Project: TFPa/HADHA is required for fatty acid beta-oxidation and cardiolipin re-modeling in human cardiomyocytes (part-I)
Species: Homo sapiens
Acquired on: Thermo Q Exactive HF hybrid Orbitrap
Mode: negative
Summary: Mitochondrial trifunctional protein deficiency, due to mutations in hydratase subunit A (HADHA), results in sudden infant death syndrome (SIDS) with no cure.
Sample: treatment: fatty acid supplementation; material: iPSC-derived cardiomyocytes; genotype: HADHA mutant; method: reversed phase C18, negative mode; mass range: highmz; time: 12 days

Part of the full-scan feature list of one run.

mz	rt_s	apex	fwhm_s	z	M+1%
1361.9292	318	5.9e4	4	1	102
1406.0592	318	4.9e4	3	-	-
1286.0400	318	4.7e4	3	1	101
1393.9788	318	3.8e4	2	2	207
1545.0937	318	3.7e4	3	1	79
1272.8684	318	3.7e4	3	1	69
1386.9597	318	3.5e4	2	1	98
1381.4689	318	3.5e4	2	-	-
1387.4703	318	2.1e4	2	2	166
1345.9096	318	1.9e4	1	-	-
1567.0969	319	8.0e4	6	1	49
1482.3118	319	4.6e4	3	1	107
1761.2591	319	3.2e4	2	2	117
1381.9649	319	2.8e4	1	-	-
1704.2146	319	2.8e4	3	1	109
1676.1832	319	2.4e4	4	1	106
1862.8952	319	2.1e4	3	-	-
1886.9060	320	9.4e4	3	2	162
1504.0895	320	5.6e4	5	1	48
1527.3257	320	4.7e4	2	-	-
1407.0619	320	4.5e4	4	-	-
1301.0591	320	4.0e4	2	1	41
1526.9082	320	3.9e4	3	-	-
1483.2671	320	3.8e4	2	-	-
1300.0562	320	2.9e4	3	-	-
1860.8874	320	2.3e4	2	2	217
1885.9014	320	2.2e4	3	-	-
1685.1392	320	2.0e4	2	-	-
1608.1391	320	1.2e5	4	1	115
1523.0989	320	1.1e5	4	-	-
1594.1217	320	7.2e4	5	-	-
1526.3686	320	4.9e4	2	1	108
1597.1265	320	2.4e4	4	-	-
1886.4022	321	3.2e4	3	-	-
1381.0262	321	2.0e4	2	1	63
1730.2310	321	1.8e4	2	1	131
1610.1485	321	8.0e4	4	1	57
1595.1270	321	5.9e4	4	1	75
1516.1361	321	4.5e4	1	-	-
1271.0408	321	4.0e4	3	1	93
